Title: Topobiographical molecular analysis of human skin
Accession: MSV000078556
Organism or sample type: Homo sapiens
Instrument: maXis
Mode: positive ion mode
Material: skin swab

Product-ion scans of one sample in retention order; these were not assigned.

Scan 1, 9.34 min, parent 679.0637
Large (> 25 %): m/z 365.1357,677.4586,173.1514,675.4792,337.1038
Small (≤ 25 %): m/z 115.1126,676.4591,366.1464,675.9863,367.1456,252.1629,506.8390,635.0732,676.1909

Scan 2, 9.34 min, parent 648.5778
Large (> 25 %): m/z 227.1991,117.0903,337.1040,175.1299,255.2269,173.1523,233.1705,253.2153
Small (≤ 25 %): m/z 228.2063,465.3310,231.1918,338.1032,365.1380,242.9076

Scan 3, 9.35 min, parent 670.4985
Large (> 25 %): m/z 667.4898,666.9891,667.9915
Small (≤ 25 %): m/z 668.4903,173.1538,658.4709,115.1111,214.1537,658.9758

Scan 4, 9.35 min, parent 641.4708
Large (> 25 %): m/z 107.9701,638.4395,231.1969,221.1348,261.9194,327.7503,439.8153,423.3650,133.0835,325.2105,327.2034,413.3575,468.3666,541.6395

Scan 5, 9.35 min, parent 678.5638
Large (> 25 %): m/z 365.1346,337.1020,675.4737,670.0165,366.1381,675.9728,674.9766
Small (≤ 25 %): m/z 338.1050,439.2026,670.5203,676.4789,137.1381,676.6548,676.9720

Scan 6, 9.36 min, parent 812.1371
Large (> 25 %): m/z 810.1169,809.6138,810.6190
Small (≤ 25 %): m/z 173.1530,115.1115,117.0914,231.1956,233.1758,386.3084

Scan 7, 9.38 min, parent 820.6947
Large (> 25 %): m/z 321.2822,803.6259,545.3673,233.1723,291.2189,117.0917,804.6266,175.1328,243.1620,336.2380,546.3606,402.9430,516.9467,177.1129

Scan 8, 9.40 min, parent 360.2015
Large (> 25 %): m/z 163.0751
Small (≤ 25 %): m/z 105.0338,164.0768,107.9642,128.9569,219.1808,157.7995,165.0819,221.1248,273.0854,358.3668,163.9038

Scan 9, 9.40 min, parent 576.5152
Large (> 25 %): m/z 227.2011
Small (≤ 25 %): m/z 228.2052,229.2078

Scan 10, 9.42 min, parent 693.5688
Large (> 25 %): m/z 227.2004,115.1108,173.1530,690.5482,685.0152,175.1349,685.5195,174.1581,394.8105,254.2204,691.4608
Small (≤ 25 %): m/z 117.0915,299.2171,687.4961

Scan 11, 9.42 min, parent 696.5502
Large (> 25 %): m/z 693.5327,694.0333,694.5338
Small (≤ 25 %): m/z 695.0336,233.1728,173.1518,685.5197,117.0901,685.0187,232.1955,686.0152,269.7167,694.2438,231.1929

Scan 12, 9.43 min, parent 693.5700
Large (> 25 %): m/z 685.5199,685.0181,115.1105,231.1956,173.1531,369.2580,691.5509,227.1996,241.1999
Small (≤ 25 %): m/z 117.0905,175.1330,327.7699,243.1770,686.0171

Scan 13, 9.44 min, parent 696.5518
Large (> 25 %): m/z 693.5319,694.0325,694.5349
Small (≤ 25 %): m/z 695.0314,685.0192,173.1539,117.0897,115.1116,685.5162,233.1745,687.9943,687.4883,272.1964,299.2404

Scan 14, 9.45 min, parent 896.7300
Large (> 25 %): m/z 173.1523,233.1739,117.0898,231.1935,365.1427,291.2163,213.1095,115.1175,243.9403,815.0631,826.6812,488.3733,175.1327,370.0816

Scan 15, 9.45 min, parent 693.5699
Large (> 25 %): m/z 173.1532,685.0154,115.1116,685.5192,233.1751
Small (≤ 25 %): m/z 686.0246,289.2370,231.1945,117.0911,687.4943,175.1342,298.7406,369.2624,691.5001

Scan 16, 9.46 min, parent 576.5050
Large (> 25 %): m/z 227.2001
Small (≤ 25 %): m/z 228.2034,229.2047,559.4494

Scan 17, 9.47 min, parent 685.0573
Large (> 25 %): m/z 173.1541,683.5063,231.1954,289.2423,269.7216,683.1671,115.1117,682.8488
Small (≤ 25 %): m/z 298.7369,299.2423,682.5094,117.0893,175.1317,417.3083

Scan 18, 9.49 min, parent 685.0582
Large (> 25 %): m/z 173.1526,269.7198,231.1952,115.1112,683.5028,298.7405
Small (≤ 25 %): m/z 327.7617,301.2166,289.2374,117.0916,233.1778,356.7801,347.2785,241.1991

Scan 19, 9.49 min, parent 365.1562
Large (> 25 %): m/z 243.1045,279.1208,320.2852,363.2713,149.0191,244.0928,269.8750

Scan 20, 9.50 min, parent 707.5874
Large (> 25 %): m/z 365.1342,703.9902,704.9896,704.4934,227.1975,705.9848
Small (≤ 25 %): m/z 366.1423,705.4860,115.1126,692.6631,699.5203,701.0183,231.2030,133.0871

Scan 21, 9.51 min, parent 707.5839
Large (> 25 %): m/z 365.1352,704.4941,703.9933,704.9918,227.1982,705.5062
Small (≤ 25 %): m/z 366.1434,695.4723,231.1971,175.1340,371.2995,188.1326,252.8834,320.3352

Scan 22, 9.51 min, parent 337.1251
Large (> 25 %): m/z 335.1863

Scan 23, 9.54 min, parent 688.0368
Large (> 25 %): m/z 685.0191,685.5205,173.1534,686.0201,231.1929,115.1115
Small (≤ 25 %): m/z 233.1746,269.7161,117.0908,686.5186,243.1758,289.2323,290.2398,330.2475

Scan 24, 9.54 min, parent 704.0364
Large (> 25 %): m/z 365.1366,700.4941,702.5213,701.5224,173.1540,281.2462,699.9910,702.0402,269.7151
Small (≤ 25 %): m/z 702.2088,227.1968,366.1357,701.0292,448.0468

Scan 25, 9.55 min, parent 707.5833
Large (> 25 %): m/z 365.1329,704.9976,704.5020,705.4783
Small (≤ 25 %): m/z 281.2508,117.0893,699.5253,703.9963,227.2007,115.1117,173.1526,267.2307,495.2627,253.2175

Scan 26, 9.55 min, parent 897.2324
Large (> 25 %): m/z 233.1722,175.1314,173.1536,231.1953,117.0900,174.1539,347.2804,115.1100,195.1516,764.1957,136.1180,172.0874,311.2202,712.5482

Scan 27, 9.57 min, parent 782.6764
Large (> 25 %): m/z 227.2002,255.2308,698.9852,780.6061
Small (≤ 25 %): m/z 241.2204,698.4862,699.4833,269.7312,378.8692,187.1140,228.2032,366.1425,598.4703,173.1583

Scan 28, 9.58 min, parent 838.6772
Large (> 25 %): m/z 115.1125,231.1957,227.2000,173.1543,108.0879,830.6126,233.1729,836.9169,387.2779,485.1615,835.8646,133.0916,145.1228,526.7697

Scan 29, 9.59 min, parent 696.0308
Large (> 25 %): m/z 693.5312,694.0319
Small (≤ 25 %): m/z 173.1538,685.0159,685.5197,117.0906,115.1116,233.1736,231.1979,686.0198

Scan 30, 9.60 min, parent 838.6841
Large (> 25 %): m/z 173.1538,115.1102,233.1736,231.2005,227.1968,836.9601,195.1533,701.6185,507.6943,298.8661,604.4042,836.8521,116.1152,159.1334

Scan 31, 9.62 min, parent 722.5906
Large (> 25 %): m/z 714.5475,714.0484,115.1113,119.0873,720.5333,371.2439,384.9265,173.1521,469.3268,117.0892,719.8765,720.2355,270.2181,413.3455

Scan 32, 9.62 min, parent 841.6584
Large (> 25 %): m/z 839.1344,838.6342,839.6391,840.1343
Small (≤ 25 %): m/z 173.1529,115.1123,117.0905,174.1566,231.1972,298.7390,233.1753,830.1158,347.2711,119.0927

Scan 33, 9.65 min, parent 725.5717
Large (> 25 %): m/z 723.0530,722.5502,723.5556
Small (≤ 25 %): m/z 724.0585,173.1543,115.1112,117.0912,714.5391,365.1276,231.1940,722.4731,119.0853,723.8090,723.2660

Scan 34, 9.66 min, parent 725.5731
Large (> 25 %): m/z 722.5529,723.0556,723.5567,724.0535
Small (≤ 25 %): m/z 115.1111,173.1538,233.1733,117.0914,715.0366,714.5403,714.0420,722.3127,269.7221,231.1964

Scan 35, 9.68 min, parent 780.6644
Large (> 25 %): m/z 255.2319,227.2013
Small (≤ 25 %): m/z 228.2025,256.2356,325.2362,776.1587,356.7609,401.3206,522.3539,365.1424,310.2674,368.2643,452.8492,266.9179

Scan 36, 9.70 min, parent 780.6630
Large (> 25 %): m/z 227.2008,255.2320
Small (≤ 25 %): m/z 256.2328,228.2052,174.1619,269.7184,763.6056,117.0942,777.5695,324.8954,459.2939

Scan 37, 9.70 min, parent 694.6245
Large (> 25 %): m/z 227.2001,255.2308,173.1503
Small (≤ 25 %): m/z 214.1561,269.7216,243.1743,241.2047,231.1941,233.1735,373.7747,228.2063,256.2330,272.1941,441.3055

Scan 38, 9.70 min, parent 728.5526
Large (> 25 %): m/z 725.5322,726.0320,725.0315
Small (≤ 25 %): m/z 726.5339,173.1524,727.0306,115.1100,717.0186

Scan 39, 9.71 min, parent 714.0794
Large (> 25 %): m/z 173.1530,174.1594,231.1956,357.2788,175.1322,298.7396,385.8018,272.1938,307.7402,269.7167,243.1739,115.1123,159.1378
Small (≤ 25 %): m/z 359.7483

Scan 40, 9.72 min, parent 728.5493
Large (> 25 %): m/z 725.5324,725.0299,726.0328
Small (≤ 25 %): m/z 726.5327,727.0353,173.1536,717.0143,115.1128,429.2829,726.9835

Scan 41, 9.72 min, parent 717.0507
Large (> 25 %): m/z 714.0386,714.5356,173.1530,715.0450,231.1952
Small (≤ 25 %): m/z 377.1941,233.1756,269.7248,298.7430,290.2268,388.2804,117.0924,289.2344,115.1119

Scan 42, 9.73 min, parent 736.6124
Large (> 25 %): m/z 733.5220,173.1529,734.0233,227.1990,269.2465,735.0182,734.2134
Small (≤ 25 %): m/z 733.0109,214.1533,256.2460,734.3049,272.7079,699.5618,724.9870

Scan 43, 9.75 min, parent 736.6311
Large (> 25 %): m/z 255.2311,227.2013,256.2358
Small (≤ 25 %): m/z 231.1961,173.1516,734.0301,733.0120,733.5228,228.2045,117.0880,115.1130,233.1696,251.1701,109.1013

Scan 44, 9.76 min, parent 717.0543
Large (> 25 %): m/z 714.5384,714.0416,173.1541,715.0339,231.1969,115.1118,117.0911,298.7355,715.5352,233.1772
Small (≤ 25 %): m/z 175.1308,327.7660,185.1344,269.7216

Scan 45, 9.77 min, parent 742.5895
Large (> 25 %): m/z 739.5531,740.0483,741.0748,184.8908,175.1335,227.2000,256.2347,513.3467,241.2066,215.1465,551.8863,501.0064,321.2897,349.2750

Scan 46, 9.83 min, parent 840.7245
Large (> 25 %): m/z 839.1416,838.6367
Small (≤ 25 %): m/z 231.1972,227.2024,255.2299,173.1527,269.2470,115.1134,175.1312,839.0587,311.9224,117.0925,115.0758,233.1752

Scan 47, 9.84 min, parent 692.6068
Large (> 25 %): m/z 255.2310,227.2013,256.2370
Small (≤ 25 %): m/z 228.2001,233.1721,255.8511,284.8059,199.1676,365.1341,396.4003,667.5023,472.8865,558.8101,199.1199

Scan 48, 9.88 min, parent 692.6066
Large (> 25 %): m/z 255.2303,227.1992
Small (≤ 25 %): m/z 228.2000,414.7368,256.2398,530.0420,439.8110,107.9701,325.1495,125.0982,552.4039,173.1556,95.0833,357.9215

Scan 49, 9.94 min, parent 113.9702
Large (> 25 %): m/z 101.0076,111.9694,97.9312,98.9634,110.0157,86.9431,102.0100,97.9666,106.9664,108.9585,97.9528
